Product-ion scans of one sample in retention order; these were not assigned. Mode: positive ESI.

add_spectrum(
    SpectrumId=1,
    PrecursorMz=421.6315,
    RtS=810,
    moz=np.array([183.1252, 251.1936, 267.1497, 269.2026, 277.1953, 283.2115, 295.2144, 297.2135, 307.1945, 309.2326, 311.2047, 323.2651, 335.2207, 351.2210, 365.2587, 403.3132, 404.3065, 405.3012]),
    rel_int=np.array([0.07, 0.10, 0.09, 0.13, 0.18, 0.10, 0.12, 0.09, 0.20, 0.21, 0.07, 0.06, 0.07, 0.22, 0.15, 1.00, 0.31, 0.06])
)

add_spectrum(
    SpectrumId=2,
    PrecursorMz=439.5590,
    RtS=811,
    moz=np.array([269.2418, 295.1729, 309.2549, 310.3045, 311.2338, 312.2286, 313.1744, 314.1921, 327.2241, 328.1591, 339.2645, 341.2083, 342.2026, 355.2426, 403.3342, 404.3259, 421.3339, 422.3429]),
    rel_int=np.array([0.10, 0.07, 0.20, 0.06, 0.25, 0.07, 1.00, 0.24, 0.37, 0.08, 0.06, 0.34, 0.09, 0.07, 0.29, 0.07, 0.73, 0.18])
)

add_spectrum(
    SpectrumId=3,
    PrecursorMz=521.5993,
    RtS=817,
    moz=np.array([184.0775, 191.1471, 248.0215, 289.0846, 337.2744, 378.7094, 381.2094, 403.3969, 419.2650, 440.3396, 447.3676, 463.3854, 464.6780, 481.2719, 485.0528, 495.3703, 503.2059, 504.2967]),
    rel_int=np.array([0.39, 0.32, 0.29, 0.45, 0.36, 0.44, 0.30, 0.40, 0.29, 1.00, 0.37, 0.57, 0.77, 0.39, 0.29, 0.29, 0.99, 0.59])
)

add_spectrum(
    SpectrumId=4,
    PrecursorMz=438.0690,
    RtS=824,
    moz=np.array([283.1821, 285.1663, 295.2401, 299.1850, 309.2286, 311.2568, 313.1824, 323.2363, 325.2322, 327.2020, 341.2061, 353.2326, 381.2283, 401.3288, 403.3069, 419.3127, 420.3059, 421.2893]),
    rel_int=np.array([0.16, 0.11, 0.11, 0.10, 0.24, 0.22, 1.00, 0.11, 0.12, 0.56, 0.37, 0.12, 0.13, 0.12, 0.13, 0.71, 0.15, 0.47])
)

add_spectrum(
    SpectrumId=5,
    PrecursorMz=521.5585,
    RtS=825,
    moz=np.array([184.0217, 185.1104, 364.9798, 377.2127, 378.1532, 381.2321, 387.2040, 411.1412, 438.2315, 463.3092, 465.2408, 476.2843, 477.2908, 495.8575, 502.2589, 503.2192, 504.2468, 505.0243]),
    rel_int=np.array([0.26, 0.26, 0.26, 0.36, 0.23, 0.41, 0.46, 0.24, 0.44, 0.67, 0.46, 0.26, 0.52, 0.22, 0.37, 1.00, 0.27, 0.32])
)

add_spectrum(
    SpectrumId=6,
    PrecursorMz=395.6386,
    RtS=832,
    moz=np.array([215.1118, 237.1681, 241.1101, 251.1680, 253.1808, 269.1926, 270.2176, 271.1804, 293.1864, 294.1890, 297.2305, 307.2381, 311.1951, 312.1871, 325.2234, 335.2523, 377.2780, 378.2838]),
    rel_int=np.array([0.06, 0.06, 0.07, 0.24, 0.09, 0.31, 0.06, 0.08, 0.28, 0.06, 0.11, 0.15, 1.00, 0.18, 0.17, 0.06, 0.73, 0.21])
)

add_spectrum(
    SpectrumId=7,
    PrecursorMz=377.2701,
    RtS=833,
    moz=np.array([157.0924, 159.0948, 171.1161, 183.1112, 185.1338, 197.0864, 199.0825, 209.1369, 211.0905, 223.1691, 225.1433, 249.0920, 251.1538, 252.1474, 253.1795, 279.1660, 293.1803, 307.1988]),
    rel_int=np.array([0.40, 1.00, 0.91, 0.15, 0.16, 0.33, 0.16, 0.13, 0.26, 0.22, 0.14, 0.31, 0.64, 0.16, 0.55, 0.18, 0.64, 0.25])
)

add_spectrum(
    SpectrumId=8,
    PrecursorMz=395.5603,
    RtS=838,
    moz=np.array([209.1022, 215.1074, 227.1920, 251.1138, 253.1582, 269.1462, 271.1580, 283.2206, 293.1776, 294.2007, 307.1614, 308.1647, 311.2251, 312.1591, 325.2779, 376.4049, 377.2998, 378.2859]),
    rel_int=np.array([0.08, 0.06, 0.07, 0.34, 0.11, 0.33, 0.11, 0.09, 0.46, 0.13, 0.13, 0.06, 1.00, 0.23, 0.15, 0.12, 0.81, 0.30])
)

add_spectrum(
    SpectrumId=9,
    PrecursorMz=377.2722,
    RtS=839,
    moz=np.array([157.0591, 159.0576, 171.0663, 185.0729, 223.1382, 225.1528, 237.0536, 251.1073, 252.0930, 253.2369, 291.0516, 293.2025, 294.2224, 295.1780, 305.2680, 307.0334, 307.2760, 359.2340]),
    rel_int=np.array([0.47, 0.46, 0.41, 0.25, 0.23, 0.36, 0.16, 1.00, 0.26, 0.32, 0.22, 0.77, 0.15, 0.17, 0.32, 0.22, 0.21, 0.18])
)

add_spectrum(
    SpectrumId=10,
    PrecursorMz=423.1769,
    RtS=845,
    moz=np.array([171.1461, 253.2085, 267.2329, 269.2152, 279.2200, 295.2562, 297.2220, 298.1820, 309.2689, 310.2588, 311.2532, 312.2377, 325.2386, 326.2057, 335.1866, 403.3455, 405.3264, 406.3490]),
    rel_int=np.array([0.06, 0.08, 0.07, 0.20, 0.09, 0.09, 1.00, 0.22, 0.79, 0.16, 0.79, 0.19, 0.34, 0.06, 0.06, 0.10, 0.93, 0.22])
)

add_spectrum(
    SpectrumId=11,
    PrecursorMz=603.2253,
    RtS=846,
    moz=np.array([461.2581, 462.4021, 483.3497, 521.2885, 522.2904, 523.3163, 543.2722, 561.2242, 601.4047]),
    rel_int=np.array([0.07, 0.03, 0.11, 1.00, 0.37, 0.09, 0.05, 0.03, 0.06])
)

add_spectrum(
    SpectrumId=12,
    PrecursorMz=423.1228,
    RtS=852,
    moz=np.array([267.1842, 269.1987, 295.1571, 297.2165, 298.1592, 307.2138, 308.2304, 309.2125, 310.2233, 311.2393, 312.2369, 323.1751, 325.2675, 377.2605, 403.3175, 404.3762, 405.3317, 406.3159]),
    rel_int=np.array([0.18, 0.24, 0.53, 0.72, 0.24, 0.45, 0.13, 0.66, 0.15, 0.64, 0.14, 0.21, 0.19, 0.17, 0.55, 0.14, 1.00, 0.24])
)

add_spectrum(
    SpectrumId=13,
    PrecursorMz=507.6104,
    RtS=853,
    moz=np.array([179.0844, 195.0232, 251.1163, 301.2064, 312.3075, 327.1433, 349.1120, 375.2406, 381.2584, 382.2512, 411.1210, 421.1313, 433.2076, 463.8676, 476.3180, 489.0464, 489.2991, 490.2546]),
    rel_int=np.array([0.31, 0.27, 0.28, 0.35, 0.27, 0.25, 0.30, 0.26, 0.38, 0.30, 0.31, 0.64, 0.28, 0.30, 0.35, 0.27, 0.32, 1.00])
)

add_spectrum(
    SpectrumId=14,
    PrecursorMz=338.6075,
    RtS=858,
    moz=np.array([114.1245, 121.1635, 128.1659, 135.1141, 137.1030, 139.1398, 149.1509, 163.1501, 177.1018, 205.1938, 212.2509, 219.1181, 226.2198, 240.2651, 303.3039, 304.2532, 321.2998, 322.3273]),
    rel_int=np.array([0.04, 0.11, 0.05, 0.10, 0.04, 0.04, 0.09, 0.10, 0.07, 0.07, 0.05, 0.04, 0.06, 0.05, 1.00, 0.25, 0.95, 0.22])
)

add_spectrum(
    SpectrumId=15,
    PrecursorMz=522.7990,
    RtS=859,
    moz=np.array([228.2102, 268.3068, 270.3116, 271.2518, 297.3061, 298.3273, 299.3152, 300.3653, 313.3123, 339.3816, 391.3344, 395.2613, 463.3932]),
    rel_int=np.array([0.04, 0.07, 0.93, 0.12, 0.05, 1.00, 0.16, 0.07, 0.06, 0.05, 0.05, 0.05, 0.05])
)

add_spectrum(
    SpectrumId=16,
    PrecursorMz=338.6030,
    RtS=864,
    moz=np.array([111.1321, 121.1472, 135.1559, 149.1471, 163.1409, 184.1508, 198.1127, 205.1355, 226.1993, 240.2074, 247.2272, 254.2722, 268.1907, 282.2364, 303.3173, 304.2968, 321.3153, 322.2439]),
    rel_int=np.array([0.07, 0.07, 0.09, 0.11, 0.05, 0.04, 0.04, 0.05, 0.06, 0.05, 0.05, 0.08, 0.05, 0.06, 0.76, 0.19, 1.00, 0.13])
)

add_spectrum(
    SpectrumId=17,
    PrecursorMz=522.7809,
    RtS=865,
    moz=np.array([270.2776, 271.3144, 287.2050, 295.2091, 298.3629, 299.3159, 300.3333, 313.2214, 315.1485, 395.1114, 421.4052, 423.1288, 439.2947, 463.2001, 478.2716, 503.1810, 504.3213, 505.1820]),
    rel_int=np.array([0.76, 0.13, 0.09, 0.09, 1.00, 0.29, 0.13, 0.12, 0.10, 0.24, 0.09, 0.15, 0.11, 0.09, 0.16, 0.11, 0.09, 0.28])
)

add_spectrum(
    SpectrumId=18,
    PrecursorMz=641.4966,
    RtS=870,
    moz=np.array([521.3094, 522.2959, 523.3331, 581.1983]),
    rel_int=np.array([1.00, 0.29, 0.04, 0.13])
)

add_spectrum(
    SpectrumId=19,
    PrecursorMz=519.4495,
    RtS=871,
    moz=np.array([295.1841, 309.1602, 311.2141, 312.2165, 323.1600, 365.2270, 393.0870, 394.1223, 403.2550, 407.1829, 408.1651, 421.2922, 422.2641, 439.3266, 440.3369, 473.3046, 474.2573, 475.2047]),
    rel_int=np.array([0.11, 0.12, 0.44, 0.10, 0.09, 0.11, 1.00, 0.26, 0.19, 0.29, 0.09, 0.54, 0.12, 0.33, 0.10, 0.29, 0.09, 0.08])
)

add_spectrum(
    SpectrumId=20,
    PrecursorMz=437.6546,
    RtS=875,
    moz=np.array([135.1514, 147.1692, 159.1219, 163.1963, 191.1448, 213.0747, 229.1425, 243.2159, 283.1974, 285.2134, 293.1294, 297.2366, 311.2329, 353.3240, 391.3954, 419.3330, 420.3826, 421.3531]),
    rel_int=np.array([0.12, 0.12, 0.18, 0.26, 0.16, 0.12, 0.33, 0.19, 0.59, 0.36, 0.21, 0.26, 0.12, 0.18, 0.11, 1.00, 0.35, 0.16])
)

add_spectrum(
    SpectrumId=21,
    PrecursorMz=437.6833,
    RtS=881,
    moz=np.array([163.1263, 173.1049, 191.1297, 217.1272, 239.1517, 241.0972, 267.1977, 281.2117, 283.1788, 285.1443, 297.1924, 299.1718, 313.0991, 335.2093, 382.1976, 419.3192, 420.3041, 421.3259]),
    rel_int=np.array([0.15, 0.12, 0.10, 0.11, 0.13, 0.10, 0.13, 0.15, 0.30, 0.11, 0.18, 0.12, 0.16, 0.09, 0.10, 1.00, 0.15, 0.24])
)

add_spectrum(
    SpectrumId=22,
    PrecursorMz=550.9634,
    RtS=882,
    moz=np.array([267.0473, 271.0653, 287.1371, 298.3204, 299.3112, 300.2841, 303.0149, 343.1533, 359.1829, 393.1477, 425.1239, 465.2139, 466.1367, 473.2901, 517.2495, 533.2252, 534.5291, 535.2874]),
    rel_int=np.array([0.04, 0.07, 0.07, 1.00, 0.22, 0.06, 0.05, 0.05, 0.05, 0.05, 0.07, 0.13, 0.07, 0.07, 0.10, 0.15, 0.06, 0.08])
)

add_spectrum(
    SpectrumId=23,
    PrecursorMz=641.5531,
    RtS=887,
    moz=np.array([461.3116, 521.2991, 522.2831, 523.3038, 581.1968, 582.2345, 623.4719, 639.4228]),
    rel_int=np.array([0.04, 1.00, 0.34, 0.04, 0.13, 0.03, 0.05, 0.06])
)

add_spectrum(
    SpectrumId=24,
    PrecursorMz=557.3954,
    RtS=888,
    moz=np.array([228.2119, 270.0251, 286.1256, 303.0666, 365.1306, 371.1819, 377.1782, 396.1229, 414.1161, 425.3873, 456.9795, 471.3587, 482.9955, 511.3979, 513.3760, 538.3340, 538.9996, 555.2302]),
    rel_int=np.array([0.12, 0.09, 0.14, 0.12, 0.13, 0.69, 0.10, 0.11, 0.15, 0.11, 0.13, 0.11, 0.12, 0.11, 0.13, 0.14, 0.23, 1.00])
)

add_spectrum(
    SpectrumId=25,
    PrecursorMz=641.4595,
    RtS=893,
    moz=np.array([521.2971, 522.2949, 523.2941, 581.1902, 582.1882]),
    rel_int=np.array([1.00, 0.26, 0.04, 0.14, 0.05])
)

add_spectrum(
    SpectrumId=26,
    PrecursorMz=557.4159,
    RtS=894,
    moz=np.array([244.9906, 312.3341, 360.3087, 371.2334, 442.3655, 457.2828, 495.2107, 499.2422, 501.2507, 511.0066, 521.2806, 522.3752, 525.2413, 525.9602, 539.2483, 540.3827, 541.1153, 546.2434]),
    rel_int=np.array([0.19, 0.20, 0.16, 1.00, 0.24, 0.25, 0.22, 0.20, 0.28, 0.18, 0.16, 0.19, 0.16, 0.18, 0.94, 0.64, 0.38, 0.18])
)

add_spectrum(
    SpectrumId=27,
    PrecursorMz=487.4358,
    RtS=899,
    moz=np.array([295.1156, 305.0666, 315.1587, 399.3294, 441.3188, 445.2358, 446.1977, 447.1575, 462.9914, 468.4018, 469.2231]),
    rel_int=np.array([0.05, 0.13, 0.08, 0.03, 0.06, 1.00, 0.13, 0.04, 0.04, 0.03, 0.07])
)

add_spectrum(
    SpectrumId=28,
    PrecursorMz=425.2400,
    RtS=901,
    moz=np.array([163.0468, 228.0980, 244.2527, 285.2006, 298.0817, 327.3345, 339.2451, 353.2729, 379.2623, 380.3672, 391.2858, 397.1479, 405.4217, 406.8646, 407.2043, 408.2285, 409.2666, 423.1449]),
    rel_int=np.array([0.29, 0.74, 0.20, 0.19, 0.23, 0.19, 0.22, 0.23, 0.19, 0.22, 0.24, 0.19, 0.21, 0.23, 1.00, 0.37, 0.42, 0.56])
)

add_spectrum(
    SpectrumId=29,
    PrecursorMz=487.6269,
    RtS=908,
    moz=np.array([301.2899, 305.1414, 315.1274, 338.1156, 367.4290, 395.2095, 405.2722, 417.1305, 427.7731, 429.3755, 430.1878, 441.0552, 444.3265, 445.2090, 446.1849, 468.2974, 471.3357, 472.2105]),
    rel_int=np.array([0.04, 0.23, 0.06, 0.04, 0.03, 0.03, 0.06, 0.04, 0.03, 0.04, 0.04, 0.04, 0.03, 1.00, 0.22, 0.05, 0.04, 0.04])
)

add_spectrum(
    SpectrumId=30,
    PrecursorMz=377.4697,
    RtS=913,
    moz=np.array([155.1278, 183.0926, 197.1419, 199.1405, 225.1603, 227.1684, 237.1390, 251.1310, 252.1586, 253.1148, 265.2050, 269.1712, 283.2271, 293.1942, 294.1966, 297.2887, 307.2036, 335.2636]),
    rel_int=np.array([0.06, 0.13, 0.07, 0.05, 0.06, 0.07, 0.06, 0.38, 0.11, 0.23, 0.08, 0.09, 0.13, 1.00, 0.16, 0.07, 0.22, 0.09])
)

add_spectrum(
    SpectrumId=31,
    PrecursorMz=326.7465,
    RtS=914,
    moz=np.array([184.2188, 186.2261, 190.9593, 214.1159, 238.1155, 245.1573, 253.0217, 259.0219, 279.9594, 283.2298, 291.0531, 307.1161]),
    rel_int=np.array([0.15, 1.00, 0.06, 0.03, 0.03, 0.06, 0.04, 0.03, 0.03, 0.03, 0.04, 0.03])
)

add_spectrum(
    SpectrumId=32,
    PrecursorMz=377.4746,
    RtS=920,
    moz=np.array([183.1169, 199.1641, 211.1441, 213.1688, 225.1749, 227.1741, 237.1899, 251.1684, 252.1750, 253.2110, 265.1416, 269.1899, 283.2033, 293.1857, 294.2018, 297.2327, 307.2127, 335.2231]),
    rel_int=np.array([0.11, 0.09, 0.07, 0.09, 0.07, 0.09, 0.07, 0.39, 0.10, 0.22, 0.09, 0.10, 0.14, 1.00, 0.20, 0.16, 0.20, 0.07])
)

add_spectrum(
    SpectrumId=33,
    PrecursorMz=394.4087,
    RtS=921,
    moz=np.array([134.1049, 135.1302, 268.1336, 269.1280, 282.1751, 308.2073, 322.2442, 323.2455, 324.2056]),
    rel_int=np.array([1.00, 0.09, 0.09, 0.05, 0.08, 0.04, 0.28, 0.40, 0.06])
)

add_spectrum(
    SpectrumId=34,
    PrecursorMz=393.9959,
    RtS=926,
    moz=np.array([134.0961, 171.0889, 199.1134, 211.0724, 223.2487, 225.0601, 227.1786, 249.1019, 251.1061, 267.1638, 268.1494, 269.1312, 270.1446, 283.2815, 291.1455, 335.2430, 336.2665, 375.2412]),
    rel_int=np.array([0.08, 0.05, 0.10, 0.07, 0.05, 0.05, 0.06, 0.04, 0.10, 0.25, 1.00, 0.45, 0.07, 0.05, 0.06, 0.13, 0.04, 0.05])
)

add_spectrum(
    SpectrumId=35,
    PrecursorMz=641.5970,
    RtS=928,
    moz=np.array([243.0532, 461.2838, 521.3103, 522.3430, 523.3571, 581.1600, 582.1779, 597.2878, 622.4292]),
    rel_int=np.array([0.03, 0.06, 1.00, 0.47, 0.06, 0.25, 0.07, 0.03, 0.04])
)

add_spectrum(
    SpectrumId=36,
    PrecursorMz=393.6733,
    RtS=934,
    moz=np.array([134.1696, 171.0758, 183.0609, 195.1241, 199.0808, 211.1385, 213.2280, 225.0987, 251.1100, 267.1571, 268.1399, 269.1249, 309.1973, 322.2042, 323.1894, 335.2796, 375.2878, 377.2321]),
    rel_int=np.array([0.12, 0.08, 0.07, 0.08, 0.08, 0.10, 0.08, 0.08, 0.17, 0.24, 1.00, 0.43, 0.10, 0.12, 0.12, 0.13, 0.10, 0.07])
)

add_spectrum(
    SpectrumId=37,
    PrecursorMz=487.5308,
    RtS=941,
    moz=np.array([226.7718, 267.0222, 305.1174, 315.1180, 337.2057, 344.1597, 349.3343, 371.1893, 387.1476, 415.2855, 433.3271, 441.1716, 445.2306, 446.1570, 447.2213, 469.2172, 471.3072, 476.8968]),
    rel_int=np.array([0.05, 0.04, 0.19, 0.07, 0.04, 0.11, 0.03, 0.03, 0.03, 0.07, 0.05, 0.08, 1.00, 0.16, 0.06, 0.04, 0.08, 0.07])
)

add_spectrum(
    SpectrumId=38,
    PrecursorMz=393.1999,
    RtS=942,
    moz=np.array([148.9386, 164.9596, 195.1051, 200.2059, 241.2269, 247.1200, 265.1638, 267.1978, 268.2008, 269.2097, 313.1140, 322.1077, 331.2407, 335.2223, 363.2589, 364.1805, 375.1964, 376.2373]),
    rel_int=np.array([0.22, 0.22, 1.00, 0.30, 0.21, 0.23, 0.23, 0.37, 0.77, 0.40, 0.51, 0.24, 0.22, 0.23, 0.33, 0.21, 0.30, 0.36])
)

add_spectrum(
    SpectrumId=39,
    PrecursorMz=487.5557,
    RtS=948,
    moz=np.array([305.1097, 315.1228, 345.1781, 359.0736, 413.3145, 443.2169, 445.2307, 446.2456, 447.2656, 469.1831]),
    rel_int=np.array([0.12, 0.04, 0.03, 0.03, 0.03, 0.03, 1.00, 0.20, 0.06, 0.04])
)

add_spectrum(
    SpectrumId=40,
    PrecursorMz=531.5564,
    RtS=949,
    moz=np.array([148.9422, 274.2690, 331.2093, 349.1265, 376.2702, 411.3294, 451.3661, 473.3824, 485.1342, 485.3273, 487.1799, 489.2034, 489.3919, 490.1541, 497.2719, 513.2675, 515.3365, 521.0219]),
    rel_int=np.array([0.16, 0.16, 0.20, 0.82, 0.24, 0.30, 0.28, 0.21, 0.21, 0.21, 0.17, 1.00, 0.26, 0.25, 0.16, 0.15, 0.17, 0.20])
)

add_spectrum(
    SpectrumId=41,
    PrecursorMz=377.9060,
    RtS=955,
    moz=np.array([143.0529, 157.0973, 159.1192, 171.0918, 185.1044, 197.1568, 199.1422, 211.0999, 213.1406, 251.1073, 253.1530, 283.2317, 293.1738, 294.1378, 295.1699, 297.1962, 307.2099, 309.2814]),
    rel_int=np.array([0.17, 0.37, 0.52, 0.68, 0.26, 0.29, 0.16, 0.23, 0.15, 0.55, 0.86, 0.24, 1.00, 0.24, 0.35, 0.18, 0.21, 0.25])
)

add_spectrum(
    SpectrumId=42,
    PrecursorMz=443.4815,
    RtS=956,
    moz=np.array([201.1034, 218.9618, 255.2013, 261.1278, 271.0641, 293.1158, 309.2305, 312.9601, 316.1389, 331.2719, 385.1469, 387.1483, 397.2223, 399.2924, 409.2721, 417.1469, 426.3853, 427.3361]),
    rel_int=np.array([0.26, 0.29, 0.32, 1.00, 0.25, 0.26, 0.27, 0.25, 0.35, 0.32, 0.32, 0.23, 0.40, 0.25, 0.59, 0.24, 0.79, 0.83])
)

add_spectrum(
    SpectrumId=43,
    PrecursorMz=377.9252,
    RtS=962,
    moz=np.array([131.0977, 142.1307, 157.1321, 159.0664, 171.0731, 183.0795, 185.0552, 249.0980, 251.1025, 253.0947, 254.1918, 293.1899, 294.2310, 295.1654, 297.1388, 298.2816, 307.2634, 309.1846]),
    rel_int=np.array([0.26, 0.20, 0.19, 0.39, 0.34, 0.22, 0.31, 0.23, 0.27, 0.55, 0.29, 1.00, 0.24, 0.20, 0.18, 0.25, 0.36, 0.19])
)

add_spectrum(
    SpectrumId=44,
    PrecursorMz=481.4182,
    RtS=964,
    moz=np.array([177.1240, 214.1468, 226.2829, 243.1468, 283.1221, 342.2094, 342.9905, 353.0847, 355.1708, 356.0872, 433.1780, 439.3766, 453.2440, 463.4586, 465.0601, 465.2630, 466.2621, 474.2405]),
    rel_int=np.array([0.08, 0.08, 0.08, 0.18, 1.00, 0.10, 0.07, 0.14, 0.31, 0.12, 0.09, 0.14, 0.10, 0.11, 0.17, 0.08, 0.19, 0.08])
)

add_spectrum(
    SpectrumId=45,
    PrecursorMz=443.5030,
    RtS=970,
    moz=np.array([202.7730, 227.2090, 261.1553, 267.2719, 271.1152, 302.0219, 315.2117, 316.0669, 317.1526, 327.9594, 329.1499, 336.0845, 339.2716, 356.1160, 360.8854, 397.0876, 425.2654, 426.3707]),
    rel_int=np.array([0.18, 0.22, 1.00, 0.23, 0.18, 0.17, 0.59, 0.33, 0.61, 0.33, 0.25, 0.20, 0.19, 0.17, 0.19, 0.23, 0.38, 0.23])
)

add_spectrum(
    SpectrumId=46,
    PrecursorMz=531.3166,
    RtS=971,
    moz=np.array([177.0768, 229.2311, 266.3344, 312.1161, 349.1723, 359.1301, 386.9915, 387.3376, 403.0223, 411.2795, 458.1819, 489.2918, 491.3564, 511.9331, 513.3090, 514.3666, 515.0802, 529.1995]),
    rel_int=np.array([0.15, 0.14, 0.11, 0.10, 1.00, 0.12, 0.11, 0.18, 0.12, 0.19, 0.14, 0.92, 0.16, 0.11, 0.19, 0.17, 0.11, 0.25])
)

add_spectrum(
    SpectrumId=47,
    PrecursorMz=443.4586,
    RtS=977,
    moz=np.array([144.9281, 165.0842, 175.1154, 255.8031, 261.0067, 262.1125, 271.1037, 281.2458, 305.2411, 309.2812, 315.1603, 316.1185, 344.1470, 385.4592, 399.2008, 403.0394, 426.4077, 428.9654]),
    rel_int=np.array([0.26, 0.27, 0.14, 0.16, 1.00, 0.20, 0.46, 0.20, 0.20, 0.24, 0.62, 0.82, 0.25, 0.17, 0.25, 0.29, 0.18, 0.24])
)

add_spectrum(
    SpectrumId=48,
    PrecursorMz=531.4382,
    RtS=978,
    moz=np.array([173.0221, 192.8658, 282.9592, 291.0927, 317.1518, 349.0954, 359.1826, 440.2102, 464.8968, 484.3520, 485.2766, 487.2434, 489.2318, 490.2394, 501.2908, 513.2561, 515.3141, 516.4380]),
    rel_int=np.array([0.13, 0.11, 0.17, 0.15, 0.15, 1.00, 0.10, 0.11, 0.12, 0.11, 0.18, 0.28, 0.48, 0.45, 0.12, 0.18, 0.39, 0.15])
)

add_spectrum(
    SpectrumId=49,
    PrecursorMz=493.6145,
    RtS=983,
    moz=np.array([269.0667, 381.2397, 382.2304, 383.2142]),
    rel_int=np.array([0.12, 1.00, 0.25, 0.04])
)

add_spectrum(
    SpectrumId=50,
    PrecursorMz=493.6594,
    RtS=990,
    moz=np.array([151.1031, 253.0530, 265.2554, 266.3346, 289.9908, 307.2409, 311.9594, 343.1287, 354.1160, 381.1963, 382.2768, 389.1471, 391.1619, 444.5128, 447.1437, 474.3657, 475.3776, 491.0530]),
    rel_int=np.array([0.10, 0.09, 0.15, 0.09, 0.08, 0.07, 0.07, 0.09, 0.08, 1.00, 0.28, 0.07, 0.09, 0.10, 0.17, 0.08, 0.08, 0.15])
)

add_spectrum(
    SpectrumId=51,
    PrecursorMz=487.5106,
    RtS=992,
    moz=np.array([305.1223, 315.1653, 361.0547, 441.1785, 445.2271, 445.9804, 446.2513, 447.2694, 475.8974]),
    rel_int=np.array([0.15, 0.04, 0.03, 0.03, 1.00, 0.07, 0.19, 0.08, 0.03])
)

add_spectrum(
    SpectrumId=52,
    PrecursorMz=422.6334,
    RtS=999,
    moz=np.array([134.1096, 148.1333, 162.1407, 195.0007, 296.2242, 322.2904, 336.2608, 337.2292, 338.2227, 350.2056, 377.1647, 407.2491]),
    rel_int=np.array([0.32, 0.10, 0.06, 0.07, 0.06, 0.09, 1.00, 0.45, 0.05, 0.09, 0.04, 0.03])
)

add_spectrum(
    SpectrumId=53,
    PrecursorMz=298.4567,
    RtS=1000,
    moz=np.array([168.9901, 176.8962, 186.9591, 201.9906, 206.9593, 238.9901, 241.0483, 242.1786, 251.0531, 261.0838, 281.0728, 282.0204]),
    rel_int=np.array([0.46, 0.19, 0.30, 0.49, 0.40, 0.23, 0.04, 1.00, 0.14, 0.22, 0.16, 0.11])
)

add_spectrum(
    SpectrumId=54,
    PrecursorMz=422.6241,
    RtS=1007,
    moz=np.array([134.1277, 148.0774, 149.0970, 195.0267, 308.2346, 322.1960, 323.2748, 336.2463, 337.2502, 350.2240, 351.3038]),
    rel_int=np.array([0.16, 0.13, 0.04, 0.04, 0.04, 0.06, 0.03, 1.00, 0.31, 0.09, 0.07])
)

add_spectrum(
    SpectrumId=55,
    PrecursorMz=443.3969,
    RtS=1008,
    moz=np.array([166.8656, 261.0627, 288.2405, 315.1873, 316.1663, 331.1468, 340.2718, 356.6779, 357.2124, 385.2401, 397.0230, 399.1137, 403.2362, 416.2147, 422.8344, 426.2715, 428.8855, 441.3129]),
    rel_int=np.array([0.16, 1.00, 0.18, 0.16, 0.15, 0.24, 0.15, 0.27, 0.15, 0.19, 0.14, 0.26, 0.23, 0.14, 0.16, 0.14, 0.30, 0.38])
)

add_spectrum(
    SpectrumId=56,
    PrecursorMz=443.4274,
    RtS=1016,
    moz=np.array([142.8968, 236.9907, 242.2094, 250.9591, 261.1058, 285.1282, 292.3173, 302.2719, 315.0844, 316.1730, 332.1781, 338.1467, 339.9842, 342.0577, 399.1726, 424.4282, 425.2413, 427.2174]),
    rel_int=np.array([0.21, 0.27, 0.24, 0.32, 1.00, 0.27, 0.20, 0.25, 0.22, 0.17, 0.28, 0.28, 0.23, 0.19, 0.23, 0.30, 0.24, 0.28])
)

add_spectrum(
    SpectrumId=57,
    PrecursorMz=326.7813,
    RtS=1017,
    moz=np.array([121.1151, 151.0720, 172.1466, 185.2093, 186.2251, 187.1149, 231.0533, 233.0676, 264.9634, 266.2717, 276.9907, 283.1783, 296.9594, 307.1779, 310.2936]),
    rel_int=np.array([0.05, 0.08, 0.06, 0.04, 1.00, 0.05, 0.05, 0.04, 0.19, 0.07, 0.17, 0.12, 0.09, 0.04, 0.18])
)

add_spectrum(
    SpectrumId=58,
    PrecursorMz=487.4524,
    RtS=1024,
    moz=np.array([257.0847, 301.1157, 305.0606, 306.1313, 315.1174, 349.2718, 361.0532, 367.3557, 371.2367, 401.2379, 445.2418, 446.1295, 446.3260, 447.2600, 453.2093, 459.2408, 467.2178, 477.1794]),
    rel_int=np.array([0.05, 0.03, 0.11, 0.05, 0.13, 0.09, 0.04, 0.04, 0.07, 0.05, 1.00, 0.10, 0.07, 0.09, 0.07, 0.08, 0.04, 0.07])
)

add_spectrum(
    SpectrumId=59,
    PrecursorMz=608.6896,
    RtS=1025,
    moz=np.array([260.2093, 317.1470, 355.0805, 429.3033, 432.9282, 467.3569, 484.2096, 490.1785, 519.5530, 539.3344, 545.4325, 551.3329, 552.0256, 564.7717, 589.3783, 590.1158, 591.0533, 591.2621]),
    rel_int=np.array([0.37, 0.36, 1.00, 0.30, 0.34, 0.80, 0.30, 0.35, 0.59, 0.36, 0.45, 0.40, 0.65, 0.32, 0.47, 1.00, 0.65, 0.82])
)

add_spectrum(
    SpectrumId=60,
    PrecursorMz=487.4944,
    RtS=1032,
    moz=np.array([216.1154, 305.1484, 315.0819, 359.6805, 429.3150, 445.2317, 446.2179, 447.2442]),
    rel_int=np.array([0.03, 0.15, 0.07, 0.04, 0.05, 1.00, 0.19, 0.06])
)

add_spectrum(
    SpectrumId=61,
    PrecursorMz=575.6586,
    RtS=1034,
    moz=np.array([175.1154, 263.2547, 339.2610, 355.0754, 393.1763, 415.0599, 421.2407, 428.3972, 453.3337, 455.2793, 456.2946, 477.1469, 491.8985, 500.6782, 512.1467, 513.3969, 529.2385, 533.3096]),
    rel_int=np.array([0.22, 0.34, 0.20, 0.33, 1.00, 0.21, 0.24, 0.40, 0.47, 0.89, 0.33, 0.25, 0.21, 0.56, 0.23, 0.25, 0.60, 0.36])
)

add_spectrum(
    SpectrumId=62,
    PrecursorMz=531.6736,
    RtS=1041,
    moz=np.array([213.1467, 229.1083, 241.0530, 259.0526, 301.1155, 331.1479, 349.0864, 376.2432, 411.3649, 445.1711, 463.3666, 485.3187, 487.2321, 489.2388, 490.2309, 491.1584, 515.2407, 521.3029]),
    rel_int=np.array([0.29, 0.18, 0.19, 0.18, 0.40, 0.32, 1.00, 0.63, 0.19, 0.21, 0.29, 0.61, 0.27, 0.64, 0.47, 0.29, 0.28, 0.22])
)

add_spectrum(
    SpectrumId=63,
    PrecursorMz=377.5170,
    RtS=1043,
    moz=np.array([183.1053, 185.1156, 195.0710, 199.1136, 213.1544, 237.1284, 241.1230, 251.1370, 252.1597, 253.1905, 269.1651, 279.1656, 283.2520, 293.1951, 294.1520, 297.2267, 307.2033, 335.2957]),
    rel_int=np.array([0.14, 0.08, 0.07, 0.07, 0.09, 0.06, 0.07, 0.43, 0.11, 0.25, 0.08, 0.07, 0.17, 1.00, 0.18, 0.16, 0.24, 0.06])
)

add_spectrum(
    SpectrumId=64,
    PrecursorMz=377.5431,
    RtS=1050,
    moz=np.array([155.0236, 183.0823, 209.0803, 227.0948, 237.1599, 251.1736, 252.1057, 253.1039, 265.0915, 280.1810, 283.1791, 293.1780, 294.1661, 297.2668, 307.2625, 308.1957, 311.2327, 321.2796]),
    rel_int=np.array([0.07, 0.09, 0.07, 0.05, 0.08, 0.38, 0.08, 0.11, 0.05, 0.05, 0.10, 1.00, 0.22, 0.13, 0.20, 0.08, 0.05, 0.07])
)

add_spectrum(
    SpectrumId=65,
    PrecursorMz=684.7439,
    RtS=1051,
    moz=np.array([268.9045, 355.0274, 356.0199, 357.0248, 360.2840, 361.4345, 363.9408, 374.6800, 375.6925, 403.2723, 429.0089, 430.0010, 430.9118, 513.2037, 597.3802, 599.2310, 612.2460, 666.2152]),
    rel_int=np.array([0.06, 0.34, 0.09, 0.07, 0.05, 0.05, 0.05, 0.05, 0.05, 0.04, 1.00, 0.56, 0.06, 0.06, 0.07, 0.04, 0.05, 0.06])
)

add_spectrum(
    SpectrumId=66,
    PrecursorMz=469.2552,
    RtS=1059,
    moz=np.array([173.1844, 184.9950, 300.1874, 300.7247, 327.1652, 337.1189, 339.1312, 340.1378, 341.1194, 364.7194, 385.2121, 391.1916, 399.2353, 420.1965, 433.2690, 434.2291, 440.2119, 451.1027]),
    rel_int=np.array([0.20, 0.21, 0.32, 0.20, 0.42, 0.54, 1.00, 0.30, 0.26, 0.19, 0.25, 0.28, 0.65, 0.21, 0.37, 0.33, 0.28, 0.22])
)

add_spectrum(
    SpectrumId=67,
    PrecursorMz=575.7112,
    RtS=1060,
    moz=np.array([183.0700, 211.1142, 245.1396, 319.1566, 326.1003, 340.1294, 391.0084, 393.1608, 408.0846, 411.1521, 455.2135, 461.2115, 501.3871, 531.2395, 534.1550, 553.6764, 554.7423, 559.3560]),
    rel_int=np.array([0.77, 0.73, 0.61, 0.54, 0.65, 0.55, 1.00, 0.80, 0.69, 0.70, 0.63, 0.81, 0.57, 0.66, 0.64, 0.74, 0.60, 0.64])
)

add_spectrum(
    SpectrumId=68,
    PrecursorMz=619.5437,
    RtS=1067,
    moz=np.array([281.2386, 309.2715, 339.1815, 405.3565, 406.3498, 421.3496, 422.3615, 461.1919, 462.2442, 463.1977, 479.2213, 480.2274, 481.2113, 495.0868, 509.0875, 539.2118, 541.1576, 559.1730]),
    rel_int=np.array([0.12, 0.07, 0.07, 0.78, 0.19, 1.00, 0.23, 0.29, 0.06, 0.09, 0.40, 0.11, 0.13, 0.09, 0.06, 0.14, 0.07, 0.12])
)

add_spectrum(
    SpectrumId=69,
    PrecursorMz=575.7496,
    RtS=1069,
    moz=np.array([211.0701, 251.1474, 263.1194, 295.2246, 393.0766, 407.1465, 461.3217, 479.2247, 518.2872, 526.5502, 531.3055, 537.5608, 550.7903, 553.0820, 555.0849, 557.3456, 562.9594, 567.1442]),
    rel_int=np.array([0.53, 0.43, 0.50, 0.47, 0.45, 0.46, 0.83, 0.51, 0.53, 0.72, 0.79, 0.54, 0.46, 0.68, 0.74, 1.00, 0.81, 0.65])
)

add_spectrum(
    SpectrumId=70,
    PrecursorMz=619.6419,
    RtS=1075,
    moz=np.array([281.2461, 309.1519, 405.3550, 406.3429, 421.3492, 422.3342, 461.2187, 462.2469, 463.1907, 479.2388, 480.2105, 481.2139, 495.0060, 509.0714, 539.1925, 540.2043, 559.1554, 601.4607]),
    rel_int=np.array([0.07, 0.13, 0.60, 0.14, 1.00, 0.20, 0.36, 0.06, 0.08, 0.34, 0.06, 0.07, 0.06, 0.08, 0.15, 0.06, 0.12, 0.08])
)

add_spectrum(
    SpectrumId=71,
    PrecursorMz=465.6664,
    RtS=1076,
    moz=np.array([253.1743, 267.2490, 269.2502, 279.2066, 280.1896, 281.2436, 307.2174, 309.2047, 369.2558, 370.2533, 404.3991, 405.3085, 406.3103]),
    rel_int=np.array([0.14, 0.04, 0.04, 0.24, 0.07, 0.05, 0.04, 0.04, 0.10, 0.04, 0.05, 1.00, 0.34])
)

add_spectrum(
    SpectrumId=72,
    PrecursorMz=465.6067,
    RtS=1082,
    moz=np.array([253.1245, 269.2318, 279.1953, 280.2472, 281.1996, 307.1865, 309.2812, 369.2220, 404.2217, 405.3139, 406.3751]),
    rel_int=np.array([0.10, 0.04, 0.35, 0.08, 0.08, 0.04, 0.04, 0.09, 0.06, 1.00, 0.29])
)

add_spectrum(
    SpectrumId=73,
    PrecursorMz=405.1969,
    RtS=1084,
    moz=np.array([253.2365, 267.1281, 277.1422, 279.1924, 280.1963, 281.1437, 292.1629, 293.1744, 305.1837, 306.1694, 307.2262, 308.2188, 309.1975, 333.2013, 361.2528, 362.2550, 363.2549, 390.2928]),
    rel_int=np.array([0.59, 0.24, 0.24, 0.70, 0.22, 0.77, 0.40, 0.38, 0.27, 0.76, 0.31, 0.25, 0.44, 0.24, 1.00, 0.43, 0.30, 0.23])
)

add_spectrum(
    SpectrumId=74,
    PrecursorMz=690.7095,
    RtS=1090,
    moz=np.array([419.3304, 437.3535, 478.3841, 493.1550, 539.2411, 549.4510, 557.1469, 573.1727, 575.1692, 576.1636, 643.3668, 644.3897, 645.4250, 667.4246, 667.8543, 668.6449, 669.8260, 681.0972]),
    rel_int=np.array([1.00, 0.39, 0.24, 0.17, 0.30, 0.51, 0.47, 0.25, 0.51, 0.41, 0.22, 0.37, 0.28, 0.31, 0.19, 0.28, 0.21, 0.18])
)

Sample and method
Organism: Fungi
MS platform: amaZon X
Preparation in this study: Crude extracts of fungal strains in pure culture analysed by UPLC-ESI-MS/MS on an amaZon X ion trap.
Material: crude extract of pure fungal culture
Setting: root endosphere isolate
Method: UPLC-ESI-MS/MS, amaZon X
Dataset: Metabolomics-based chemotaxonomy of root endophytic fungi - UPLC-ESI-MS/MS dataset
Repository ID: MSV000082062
